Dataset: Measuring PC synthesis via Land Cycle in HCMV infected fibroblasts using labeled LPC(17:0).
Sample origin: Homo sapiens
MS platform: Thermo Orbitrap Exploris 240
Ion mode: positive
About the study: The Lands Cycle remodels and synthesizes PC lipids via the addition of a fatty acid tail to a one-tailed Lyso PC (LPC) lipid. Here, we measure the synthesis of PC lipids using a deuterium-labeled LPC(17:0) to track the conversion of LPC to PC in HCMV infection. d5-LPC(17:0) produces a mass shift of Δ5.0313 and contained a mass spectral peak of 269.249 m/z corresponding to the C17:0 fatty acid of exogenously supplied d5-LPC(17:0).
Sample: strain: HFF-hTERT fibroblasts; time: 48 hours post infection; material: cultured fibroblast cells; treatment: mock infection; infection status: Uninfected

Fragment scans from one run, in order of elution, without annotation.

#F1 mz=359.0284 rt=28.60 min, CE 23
```text
- 59.0667; 81
- 95.1080; 88
- 147.8437; 81
- 307.3354; 100
```

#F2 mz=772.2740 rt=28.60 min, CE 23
```text
- 80.9481; 100
- 309.8893; 73
- 468.3774; 78
- 724.4094; 75
```

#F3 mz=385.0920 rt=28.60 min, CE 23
```text
- 66.9808; 13
- 93.0231; 14
- 166.0907; 15
- 327.9347; 14
- 355.9138; 14
- 362.1417; 15
- 385.0923; 100
```

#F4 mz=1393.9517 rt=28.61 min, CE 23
```text
- 158.2590; 100
- 179.0193; 82
- 214.3269; 90
- 219.3088; 81
- 309.4088; 90
- 770.6796; 93
```

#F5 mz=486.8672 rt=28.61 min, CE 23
```text
- 63.7326; 84
- 75.6718; 92
- 92.6227; 92
- 94.3723; 92
- 111.0349; 85
- 113.8055; 100
- 202.2959; 97
```

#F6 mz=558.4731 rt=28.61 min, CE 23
```text
- 119.9766; 74
- 175.9742; 89
- 228.2596; 83
- 266.2392; 76
- 270.0510; 89
- 305.1705; 90
- 439.1533; 100
- 515.8207; 83
```

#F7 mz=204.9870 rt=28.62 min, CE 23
```text
- 88.9782; 23
- 161.0407; 12
- 204.9869; 100
```

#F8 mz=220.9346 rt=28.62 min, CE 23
```text
- 62.9686; 22
- 72.9932; 23
- 90.9766; 100
```

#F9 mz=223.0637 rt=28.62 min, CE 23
```text
- 51.2285; 13
- 51.2746; 13
- 53.6277; 13
- 63.8850; 15
- 74.2118; 12
- 84.6491; 14
- 98.3699; 12
- 116.7872; 14
- 121.7264; 14
- 143.4786; 14
- 180.1246; 12
- 187.4605; 13
- 223.0638; 100
```

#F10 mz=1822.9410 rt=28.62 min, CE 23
```text
- 150.1550; 71
- 260.7242; 77
- 270.1145; 74
- 317.7666; 85
- 322.5838; 75
- 328.6702; 76
- 472.0517; 89
- 505.4514; 80
- 993.9291; 75
- 1325.3831; 98
- 1508.8890; 100
- 1513.9041; 89
- 1633.2644; 89
- 1649.4845; 89
```

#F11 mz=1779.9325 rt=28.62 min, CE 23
```text
- 160.1121; 92
- 194.1149; 89
- 200.4180; 83
- 249.5224; 88
- 264.7922; 79
- 1203.7371; 100
- 1346.9391; 93
- 1391.2399; 93
```

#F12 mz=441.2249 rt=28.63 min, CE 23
```text
- 98.9512; 5
- 125.8902; 6
- 198.8074; 5
- 223.2683; 5
- 441.2246; 100
```

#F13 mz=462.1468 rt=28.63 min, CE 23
```text
- 91.9038; 78
- 223.9999; 68
- 250.0514; 72
- 302.2593; 100
- 359.4225; 90
- 381.3997; 74
```

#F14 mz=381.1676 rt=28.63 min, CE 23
```text
- 91.8805; 8
- 112.9077; 8
- 148.0660; 8
- 157.9502; 10
- 308.1832; 7
- 361.3121; 8
- 381.1671; 100
```

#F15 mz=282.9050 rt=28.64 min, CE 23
```text
- 76.9046; 100
- 78.9923; 93
- 156.8117; 100
```

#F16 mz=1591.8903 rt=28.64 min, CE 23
```text
- 208.8676; 80
- 217.8555; 78
- 244.2847; 79
- 253.2819; 98
- 393.1568; 83
- 418.0122; 89
- 466.7948; 95
- 637.8206; 87
- 644.4665; 84
- 950.7136; 88
- 1395.3606; 100
```

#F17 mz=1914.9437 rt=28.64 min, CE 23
```text
- 205.4254; 89
- 212.7779; 85
- 228.9386; 85
- 229.5716; 86
- 237.9667; 77
- 303.3626; 78
- 547.1839; 100
- 638.7814; 79
- 746.8119; 82
- 1026.5334; 87
```

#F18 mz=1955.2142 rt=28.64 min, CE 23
```text
- 165.4121; 96
- 279.9992; 78
- 333.8681; 87
- 384.5220; 98
- 393.2563; 88
- 463.7571; 100
- 536.2051; 90
- 599.3070; 90
- 887.5370; 92
- 1260.0900; 100
```

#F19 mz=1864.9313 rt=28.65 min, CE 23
```text
- 154.4353; 82
- 260.2929; 82
- 342.7047; 92
- 466.2848; 91
- 652.4213; 93
- 670.9376; 93
- 709.0884; 92
- 1464.5378; 100
```

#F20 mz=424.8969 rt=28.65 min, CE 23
```text
- 50.4699; 97
- 63.1880; 100
- 64.4510; 99
- 132.0405; 90
- 142.9920; 99
- 168.5030; 92
- 199.5874; 92
```

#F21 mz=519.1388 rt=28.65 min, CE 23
```text
- 61.9870; 47
- 129.0784; 48
- 134.1760; 45
- 167.0546; 46
- 299.0620; 100
- 328.7983; 44
- 415.3804; 46
- 434.2286; 48
- 508.1946; 50
```

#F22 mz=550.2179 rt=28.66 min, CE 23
```text
- 74.9769; 75
- 88.9783; 100
- 112.8934; 72
- 130.1108; 81
- 142.0178; 70
- 192.7707; 73
- 232.7522; 71
```

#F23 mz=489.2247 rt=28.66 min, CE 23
```text
- 114.9342; 10
- 219.0469; 12
- 236.2243; 10
- 279.1513; 10
- 286.0074; 13
- 324.3724; 12
- 481.7075; 11
- 489.2257; 100
```

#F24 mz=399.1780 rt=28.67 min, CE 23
```text
- 54.0048; 3
- 71.9222; 2
- 150.9826; 3
- 172.9766; 2
- 256.7364; 2
- 313.0887; 2
- 328.8121; 3
- 399.1777; 100
```

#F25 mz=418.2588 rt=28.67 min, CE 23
```text
- 50.6925; 80
- 58.4371; 91
- 60.2584; 98
- 68.6144; 83
- 71.3450; 85
- 111.2163; 98
- 131.5438; 92
- 136.9679; 94
- 140.9756; 100
- 187.2534; 94
```

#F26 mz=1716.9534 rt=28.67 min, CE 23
```text
- 155.1230; 94
- 177.4717; 81
- 252.2063; 93
- 431.3046; 80
- 624.7601; 100
- 792.4787; 89
- 964.2816; 83
```

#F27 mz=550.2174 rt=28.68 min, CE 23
```text
- 69.5597; 100
- 80.6047; 90
- 89.3669; 91
- 97.3285; 97
- 108.5372; 88
- 121.5260; 87
- 130.9319; 90
- 153.8006; 93
- 155.5450; 95
- 169.4276; 94
- 345.4635; 93
```

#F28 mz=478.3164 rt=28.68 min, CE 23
```text
- 51.8838; 69
- 52.0017; 75
- 53.8781; 80
- 56.8751; 80
- 58.2059; 90
- 74.5075; 78
- 85.1893; 75
- 137.4068; 100
- 196.5460; 93
- 275.5864; 81
```

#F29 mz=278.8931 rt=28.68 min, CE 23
```text
- 123.1163; 97
- 160.1492; 88
- 214.1803; 100
- 214.2540; 81
```

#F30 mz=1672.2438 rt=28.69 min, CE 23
```text
- 174.7059; 85
- 196.1521; 100
- 202.4744; 94
- 212.3630; 88
- 439.9354; 92
- 458.6536; 90
```

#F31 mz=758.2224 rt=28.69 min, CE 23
```text
- 134.1273; 5
- 149.0451; 7
- 167.0557; 10
- 221.0846; 14
- 239.0952; 19
- 239.2677; 4
- 246.1259; 7
- 280.2212; 4
- 281.0506; 31
- 295.1037; 10
- 299.0616; 100
- 317.6851; 5
- 325.7144; 5
- 341.0180; 12
- 355.0700; 39
- 359.0283; 42
- 415.0363; 40
- 429.0890; 57
- 432.1939; 5
- 503.1066; 50
- 758.2241; 7
```

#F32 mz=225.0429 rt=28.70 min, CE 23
```text
- 55.9439; 26
- 91.9949; 25
- 145.0812; 24
- 154.0733; 27
- 225.0428; 100
```

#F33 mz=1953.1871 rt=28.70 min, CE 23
```text
- 173.6762; 72
- 238.7775; 79
- 359.7746; 75
- 392.4927; 96
- 626.3162; 79
- 708.9992; 97
- 891.0010; 97
- 1276.8021; 100
- 1649.8513; 95
- 1911.3636; 92
```

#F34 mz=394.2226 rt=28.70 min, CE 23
```text
- 53.2496; 83
- 56.2018; 80
- 60.6069; 100
- 64.2721; 79
- 82.8969; 78
- 109.8095; 82
- 129.5356; 95
- 153.7050; 81
- 174.2047; 85
- 202.5257; 92
- 211.7056; 80
- 303.5557; 86
- 308.6259; 81
```

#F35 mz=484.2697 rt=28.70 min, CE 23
```text
- 51.9969; 74
- 89.1078; 84
- 122.8424; 100
- 243.0384; 71
- 431.1314; 69
- 484.2758; 95
```

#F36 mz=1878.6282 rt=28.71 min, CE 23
```text
- 173.8638; 67
- 215.6668; 73
- 235.9103; 73
- 349.7944; 64
- 646.0367; 100
- 891.4659; 84
- 1581.9323; 72
- 1800.1182; 80
```

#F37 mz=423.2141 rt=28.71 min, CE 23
```text
- 79.9042; 10
- 80.1155; 11
- 202.0657; 17
- 287.8649; 11
- 324.1165; 12
- 325.8020; 10
- 374.9676; 10
- 423.2146; 100
```

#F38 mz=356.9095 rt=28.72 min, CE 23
```text
- 51.8996; 38
- 73.0466; 43
- 78.9311; 36
- 104.0957; 44
- 146.8271; 45
- 287.0072; 100
```

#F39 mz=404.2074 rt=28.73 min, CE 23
```text
- 70.9619; 73
- 95.9099; 83
- 113.0816; 71
- 189.8042; 65
- 239.7869; 100
- 262.2089; 68
```

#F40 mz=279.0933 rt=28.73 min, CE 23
```text
- 81.0166; 26
- 92.9596; 22
- 160.9955; 26
- 216.8243; 23
- 279.0931; 100
```
